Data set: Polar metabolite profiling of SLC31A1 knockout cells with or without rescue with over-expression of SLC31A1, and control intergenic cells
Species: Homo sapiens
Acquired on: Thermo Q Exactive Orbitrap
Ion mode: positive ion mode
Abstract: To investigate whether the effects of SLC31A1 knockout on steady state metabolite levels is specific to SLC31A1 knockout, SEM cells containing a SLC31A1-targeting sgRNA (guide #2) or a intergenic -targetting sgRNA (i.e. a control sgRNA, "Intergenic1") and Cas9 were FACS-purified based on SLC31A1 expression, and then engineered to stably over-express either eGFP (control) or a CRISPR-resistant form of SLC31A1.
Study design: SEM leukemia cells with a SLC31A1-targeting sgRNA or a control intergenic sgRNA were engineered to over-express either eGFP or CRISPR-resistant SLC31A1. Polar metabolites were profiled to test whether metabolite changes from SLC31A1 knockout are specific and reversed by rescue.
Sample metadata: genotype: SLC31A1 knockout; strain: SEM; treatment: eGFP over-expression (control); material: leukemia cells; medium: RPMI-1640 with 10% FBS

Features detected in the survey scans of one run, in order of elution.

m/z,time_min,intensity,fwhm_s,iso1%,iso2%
193.108,3.33,1.5e6,22,-,-
155.093,3.33,1.2e6,35,-,-
202.108,3.33,1.1e6,33,-,-
217.119,3.33,9.1e5,16,-,-
187.071,3.33,8.8e5,18,-,-
232.119,3.33,7.8e5,24,-,-
191.093,3.33,7.5e5,54,-,-
208.119,3.33,7.4e5,22,-,-
205.108,3.33,7.3e5,27,-,-
209.103,3.33,6.4e5,30,-,-
188.093,3.33,6.4e5,48,-,-
216.124,3.33,6.4e5,22,-,-
229.119,3.33,5.5e5,33,-,-
189.113,3.33,5.5e5,46,-,-
214.108,3.33,5.3e5,25,-,-
187.098,3.33,5.1e5,22,-,-
259.130,3.33,4.7e5,25,-,-
245.114,3.33,4.5e5,32,-,-
247.130,3.33,4.3e5,24,-,-
243.135,3.33,4.2e5,22,-,-
246.135,3.33,4.2e5,33,-,-
231.135,3.33,3.9e5,24,-,-
219.124,3.33,3.9e5,27,-,-
210.087,3.33,3.6e5,110,-,-
230.139,3.33,3.5e5,94,-,-
273.145,3.33,3.3e5,25,-,-
238.130,3.33,3.2e5,13,-,-
194.092,3.33,3.1e5,46,-,-
300.156,3.33,3.0e5,24,-,-
138.085,3.33,2.9e5,38,-,-
256.130,3.33,2.6e5,21,-,-
257.114,3.33,2.6e5,8,-,-
179.129,3.33,2.4e5,11,-,-
248.114,3.33,2.3e5,27,-,-
724.527,3.33,2.1e5,16,-,-
183.076,3.33,2.1e5,19,-,-
262.201,3.33,1.9e5,29,-,-
199.108,3.33,1.9e5,16,-,-
177.113,3.36,8.2e5,25,-,-
333.163,3.36,6.0e5,49,-,-
152.047,3.36,5.1e5,139,-,-
134.071,3.36,3.9e5,29,-,-
367.145,3.36,3.7e5,27,-,-
108.056,3.36,3.1e5,81,-,-
105.066,3.36,3.1e5,8,-,-
271.130,3.36,2.8e5,16,-,-
200.092,3.36,2.7e5,30,-,-
182.103,3.36,2.5e5,13,-,-
151.072,3.36,2.1e5,8,-,-
174.149,3.36,2.0e5,54,-,-
151.086,3.36,1.9e5,24,-,-
110.060,3.36,1.8e5,10,-,-
415.211,3.36,1.8e5,19,-,-
149.071,3.39,1.3e6,16,-,-
272.110,3.39,3.4e5,43,-,-
108.044,3.39,2.1e5,10,-,-
252.109,3.39,2.0e5,10,-,-
127.033,3.39,2.0e5,8,-,-
190.107,3.41,1.7e6,151,-,-
126.055,3.41,1.3e6,29,-,-
334.150,3.41,5.8e5,21,-,-
127.044,3.41,3.1e5,17,-,-
289.107,3.41,3.0e5,13,-,-
311.092,3.41,2.2e5,6,-,-
128.070,3.41,2.0e5,29,-,-
128.143,3.41,1.9e5,59,-,-
327.047,3.44,2.2e6,19,18,-
126.102,3.44,2.2e6,25,-,-
132.102,3.44,1.8e6,121,-,-
283.112,3.44,1.7e6,19,-,-
149.082,3.44,1.3e6,33,-,-
165.113,3.44,1.2e6,40,-,-
211.080,3.44,1.0e6,14,-,-
138.102,3.44,9.0e5,48,-,-
178.109,3.44,8.7e5,25,-,-
217.104,3.44,8.3e5,19,-,-
164.093,3.44,7.5e5,46,-,-
117.066,3.44,6.6e5,19,-,-
142.050,3.44,5.8e5,21,-,-
192.124,3.44,5.6e5,29,-,-
161.082,3.44,4.7e5,46,-,-
114.102,3.44,4.4e5,27,-,-
183.124,3.44,4.1e5,32,-,-
74.079,3.44,3.8e5,38,-,-
140.118,3.44,3.7e5,30,-,-
221.103,3.44,3.7e5,35,-,-
427.177,3.44,3.0e5,29,-,-
121.076,3.44,2.9e5,38,-,-
196.119,3.44,2.9e5,13,-,-
532.015,3.44,2.6e5,22,-,-
123.092,3.44,2.6e5,40,-,-
119.089,3.44,2.5e5,64,-,-
233.151,3.44,2.5e5,25,-,-
206.140,3.44,2.3e5,13,-,-
147.076,3.44,2.2e5,22,-,-
166.109,3.44,2.2e5,13,-,-
232.166,3.44,1.9e5,10,-,-
299.086,3.44,1.8e5,11,-,-
114.066,3.47,1.2e6,40,-,-
301.136,3.47,1.2e6,86,-,-
152.082,3.47,1.1e6,38,-,-
472.915,3.47,9.8e5,22,-,-
156.077,3.47,7.7e5,38,-,-
639.024,3.47,7.5e5,14,28,-
194.117,3.47,6.1e5,120,-,-
199.071,3.47,3.6e5,33,-,-
158.092,3.47,3.3e5,46,-,-
127.034,3.47,3.2e5,11,-,-
447.130,3.47,3.2e5,6,-,-
174.098,3.47,3.2e5,17,-,-
253.128,3.47,3.1e5,27,-,-
272.060,3.47,3.0e5,11,-,-
311.055,3.47,2.9e5,17,-,-
222.098,3.47,2.9e5,37,-,-
392.287,3.47,2.4e5,48,-,-
185.103,3.47,2.3e5,33,-,-
152.101,3.47,2.3e5,35,-,-
368.316,3.47,2.3e5,40,-,-
247.115,3.47,2.0e5,14,-,-
436.061,3.47,1.8e5,25,-,-
179.093,3.49,1.4e6,45,-,-
175.098,3.49,1.2e6,46,-,-
139.098,3.49,1.1e6,48,-,-
315.088,3.49,8.2e5,17,-,-
138.066,3.49,8.2e5,33,-,-
194.103,3.49,8.1e5,30,-,-
176.093,3.49,8.0e5,25,-,-
165.077,3.49,7.5e5,37,-,-
206.103,3.49,7.4e5,30,-,-
234.134,3.49,7.4e5,62,-,-
234.077,3.49,6.9e5,102,-,-
261.130,3.49,6.9e5,19,-,-
153.066,3.49,6.7e5,24,-,-
900.860,3.49,6.2e5,17,39,-
113.082,3.49,4.9e5,29,-,-
354.336,3.49,4.6e5,101,-,-
180.113,3.49,4.3e5,41,-,-
599.057,3.49,4.2e5,21,-,-
241.119,3.49,4.2e5,24,-,-
233.114,3.49,4.0e5,30,-,-
203.103,3.49,3.4e5,44,-,-
236.114,3.49,3.3e5,40,-,-
162.102,3.49,3.2e5,41,-,-
274.140,3.49,3.2e5,37,-,-
230.103,3.49,3.0e5,25,-,-
602.043,3.49,3.0e5,10,-,-
240.142,3.49,2.7e5,92,-,-
530.011,3.49,2.7e5,6,-,-
286.140,3.49,2.6e5,13,-,-
400.244,3.49,2.6e5,94,-,-
191.129,3.49,2.6e5,27,-,-
173.082,3.49,2.5e5,25,-,-
488.889,3.49,2.5e5,19,101,-
212.103,3.49,2.5e5,37,-,-
193.133,3.49,2.5e5,91,-,-
201.113,3.49,2.4e5,35,-,-
216.196,3.49,2.4e5,11,-,-
207.087,3.49,2.4e5,21,-,-
84.056,3.49,2.3e5,33,-,-
203.093,3.49,2.3e5,22,-,-
257.150,3.49,2.3e5,51,-,-
219.135,3.49,2.2e5,14,-,-
182.129,3.49,2.2e5,13,-,-
461.254,3.49,2.0e5,8,-,-
153.102,3.49,2.0e5,16,-,-
234.098,3.49,1.9e5,8,-,-
773.588,3.49,1.9e5,19,-,-
243.206,3.49,1.8e5,22,-,-
127.086,3.52,1.9e6,37,-,-
211.140,3.52,1.1e6,46,-,-
498.879,3.52,1.0e6,35,-,-
167.081,3.52,1.0e6,17,-,-
393.065,3.52,9.8e5,14,-,-
134.081,3.52,6.5e5,14,-,-
457.201,3.52,6.4e5,41,-,-
585.016,3.52,5.8e5,21,-,-
218.103,3.52,5.6e5,33,-,-
445.201,3.52,4.6e5,35,-,-
244.119,3.52,3.8e5,48,-,-
228.124,3.52,3.0e5,49,-,-
106.086,3.52,2.6e5,16,-,-
662.021,3.52,2.5e5,24,-,-
143.154,3.52,2.5e5,38,-,-
720.589,3.52,2.3e5,30,-,-
896.848,3.52,1.7e5,16,-,-
335.106,3.54,1.6e6,76,-,-
116.070,3.54,5.6e5,29,-,-
139.072,3.54,4.4e5,16,-,-
203.139,3.54,4.4e5,38,-,-
313.176,3.54,3.6e5,40,-,-
172.108,3.54,3.4e5,14,-,-
340.060,3.54,3.3e5,37,-,-
232.142,3.54,2.8e5,24,-,-
101.107,3.54,2.4e5,40,-,-
314.092,3.54,2.2e5,11,-,-
231.124,3.54,1.9e5,25,-,-
155.118,3.54,1.8e5,13,-,-
373.169,3.57,5.1e5,37,-,-
377.145,3.57,4.2e5,24,-,-
500.875,3.57,2.8e5,22,-,-
85.028,3.57,2.0e5,19,-,-
71.060,3.57,1.9e5,8,-,-
787.668,3.57,1.8e5,19,-,-
878.878,3.60,2.3e6,19,33,40
177.098,3.60,1.4e6,14,-,-
150.066,3.60,1.1e6,17,-,-
113.107,3.60,7.8e5,101,-,-
215.054,3.60,5.4e5,17,-,-
172.071,3.60,4.4e5,17,-,-
910.849,3.60,3.8e5,22,-,-
894.850,3.60,3.5e5,13,-,-
422.977,3.60,2.9e5,59,-,-
179.129,3.60,1.9e5,16,-,-
128.090,3.60,1.8e5,17,-,-
247.201,3.60,1.7e5,37,-,-
119.081,3.62,1.4e6,11,-,-
87.092,3.62,1.3e6,35,-,-
513.020,3.62,1.2e6,10,28,-
109.040,3.62,1.2e6,14,-,-
284.070,3.62,1.1e6,21,-,-
128.118,3.62,9.3e5,17,-,-
155.054,3.62,7.2e5,13,-,-
309.065,3.62,6.7e5,21,-,-
316.042,3.62,4.3e5,19,-,-
86.084,3.62,3.7e5,14,-,-
127.098,3.62,3.3e5,44,-,-
380.013,3.62,2.5e5,17,-,-
167.129,3.62,2.3e5,13,-,-
222.156,3.62,2.1e5,8,-,-
111.092,3.65,2.3e6,40,-,-
868.888,3.65,4.3e5,16,37,-
594.998,3.65,3.2e5,13,-,-
113.075,3.65,2.8e5,10,-,-
113.074,3.65,2.5e5,10,-,-
235.238,3.65,2.4e5,11,-,-
95.060,3.68,2.1e6,19,-,-
133.072,3.68,8.6e5,16,-,-
573.016,3.68,7.6e5,17,-,-
227.103,3.68,4.5e5,86,-,-
229.091,3.68,3.6e5,16,-,-
169.072,3.68,3.4e5,35,-,-
146.069,3.68,3.4e5,14,-,-
353.129,3.68,2.6e5,14,-,-
112.112,3.68,2.5e5,30,-,-
100.087,3.68,2.2e5,24,-,-
114.068,3.68,2.1e5,13,-,-
232.145,3.70,2.3e5,19,-,-
189.098,3.70,2.0e5,16,-,-
482.905,3.73,1.9e6,27,23,21
440.943,3.73,4.4e5,19,-,-
115.039,3.73,3.5e5,21,-,-
163.082,3.73,2.3e5,11,-,-
470.900,3.73,2.0e5,21,-,-
454.925,3.73,1.9e5,8,-,-
152.070,3.76,2.4e6,17,9,-
873.922,3.76,5.6e5,29,42,37
847.908,3.76,2.8e5,17,64,-
657.048,3.76,2.7e5,25,-,-
563.026,3.76,2.4e5,8,-,-
158.075,3.76,2.2e5,21,-,-
467.032,3.76,2.2e5,11,-,-
166.109,3.76,1.8e5,11,-,-
182.117,3.76,1.8e5,13,-,-
86.096,3.78,7.9e5,27,-,-
186.076,3.78,4.7e5,37,-,-
100.112,3.78,4.0e5,25,-,-
134.060,3.78,3.7e5,16,-,-
541.044,3.78,3.6e5,11,-,-
151.061,3.78,2.0e5,14,-,-
233.915,3.78,1.9e5,25,-,-
122.071,3.81,2.6e6,43,-,-
136.087,3.81,2.4e6,48,9,-
163.098,3.81,1.6e6,49,-,-
150.102,3.81,1.2e6,38,-,-
123.066,3.81,1.0e6,11,-,-
131.081,3.81,6.7e5,13,-,-
145.097,3.81,6.1e5,13,-,-
247.130,3.81,3.3e5,14,-,-
135.066,3.81,3.3e5,68,-,-
219.099,3.81,3.1e5,13,-,-
241.119,3.81,3.1e5,6,-,-
223.119,3.81,2.7e5,13,-,-
172.108,3.81,2.6e5,14,-,-
100.051,3.81,2.5e5,32,-,-
153.102,3.81,2.4e5,40,-,-
173.082,3.81,2.3e5,29,-,-
169.097,3.81,2.1e5,24,-,-
242.113,3.81,2.0e5,51,-,-
198.098,3.81,2.0e5,11,-,-
536.504,3.81,2.0e5,22,-,-
229.104,3.84,2.3e6,41,-,-
168.065,3.84,2.1e6,17,8,-
140.107,3.84,8.1e5,21,-,-
148.087,3.84,8.0e5,38,-,-
129.066,3.84,6.9e5,19,-,-
846.905,3.84,6.4e5,27,-,-
453.932,3.84,5.9e5,25,-,-
121.039,3.84,5.7e5,27,-,-
836.915,3.84,4.8e5,17,44,33
172.206,3.84,3.5e5,21,-,-
336.109,3.84,3.2e5,73,-,-
173.092,3.84,2.5e5,40,-,-
479.033,3.84,2.3e5,16,-,-
276.180,3.84,2.0e5,32,-,-
522.523,3.84,1.9e5,24,-,-
196.077,3.84,1.9e5,8,-,-
477.950,3.86,2.0e6,46,18,18
150.055,3.86,1.5e6,17,-,-
331.147,3.86,9.0e5,27,-,-
381.021,3.86,5.7e5,22,-,-
251.081,3.86,4.8e5,27,-,-
174.076,3.86,4.0e5,22,-,-
595.957,3.86,2.4e5,17,-,-
126.074,3.86,1.8e5,14,-,-
548.540,3.86,1.8e5,19,-,-
309.126,3.89,9.0e5,32,-,-
385.049,3.89,4.1e5,41,-,-
553.045,3.89,3.2e5,14,-,-
90.055,3.89,2.6e5,41,-,-
74.096,3.91,1.4e6,35,-,-
523.955,3.91,3.7e5,30,-,-
254.096,3.91,2.3e5,13,-,-
625.076,3.91,1.9e5,27,-,-
105.042,3.91,1.8e5,44,-,-
474.009,3.94,1.9e6,29,22,14
150.076,3.94,1.1e6,30,-,-
448.976,3.94,1.0e6,57,-,-
445.945,3.94,3.5e5,57,-,-
268.104,3.94,3.4e5,25,-,-
449.968,3.94,2.8e5,49,-,-
289.136,3.94,1.8e5,37,-,-
85.040,3.97,4.6e5,46,-,-
445.952,3.97,2.9e5,17,-,-
150.112,3.99,1.2e6,14,-,-
103.050,3.99,1.0e6,16,-,-
115.050,3.99,6.4e5,16,-,-
257.077,3.99,2.0e5,51,-,-
213.087,3.99,1.8e5,33,-,-
158.190,4.02,1.4e6,24,-,-
191.067,4.02,6.2e5,22,-,-
197.128,4.02,4.2e5,24,-,-
218.082,4.02,1.8e5,25,-,-
172.060,4.05,9.4e5,21,-,-
410.941,4.05,7.7e5,52,-,-
157.097,4.05,4.8e5,37,-,-
469.202,4.05,4.3e5,33,-,-
215.103,4.05,4.3e5,78,-,-
257.113,4.07,3.4e5,32,-,-
172.097,4.07,2.4e5,43,-,-
208.097,4.07,1.9e5,44,-,-
355.112,4.07,1.9e5,27,-,-
444.080,4.10,2.5e5,19,-,-
226.074,4.10,2.3e5,30,-,-
446.010,4.13,3.5e5,35,-,-
218.108,4.13,1.8e5,17,-,-
180.086,4.15,1.6e6,30,7,-
238.180,4.15,6.3e5,21,19,-
112.050,4.15,5.3e5,19,-,-
259.115,4.15,4.6e5,24,-,-
228.093,4.15,3.2e5,41,-,-
138.055,4.18,3.8e5,14,-,-
134.117,4.18,3.4e5,25,-,-
159.087,4.18,2.9e5,17,-,-
217.104,4.21,2.6e6,25,-,-
180.077,4.21,8.4e5,17,-,-
249.130,4.21,5.4e5,25,-,-
230.066,4.21,5.4e5,30,-,-
147.087,4.21,5.3e5,17,-,-
188.078,4.21,3.1e5,22,-,-
161.038,4.23,1.7e5,16,-,-
225.069,4.26,2.6e6,6,-,-
140.082,4.26,2.4e6,6,-,-
151.098,4.26,2.0e6,6,-,-
232.154,4.26,1.9e6,6,-,-
241.064,4.26,1.8e6,6,-,-
168.011,4.26,1.7e6,89,-,-
127.039,4.26,1.6e6,6,-,-
289.092,4.26,1.5e6,6,-,-
154.097,4.26,1.4e6,6,-,-
319.020,4.26,1.3e6,62,15,-
155.093,4.26,1.3e6,6,-,-
126.066,4.26,1.3e6,6,-,-
309.065,4.26,1.1e6,6,-,-
170.092,4.26,1.1e6,6,-,-
167.093,4.26,1.0e6,6,-,-
139.098,4.26,1.0e6,6,-,-
193.108,4.26,1.0e6,6,-,-
126.102,4.26,9.8e5,6,-,-
156.077,4.26,9.6e5,6,-,-
149.082,4.26,9.4e5,6,-,-
115.086,4.26,9.3e5,6,-,-
181.108,4.26,9.2e5,6,-,-
128.082,4.26,8.9e5,6,-,-
169.108,4.26,8.2e5,8,-,-
228.159,4.26,7.9e5,10,-,-
168.113,4.26,7.7e5,6,-,-
117.066,4.26,7.6e5,6,-,-
194.104,4.26,7.3e5,8,-,-
164.092,4.26,7.2e5,25,-,-
148.087,4.26,7.0e5,6,-,-
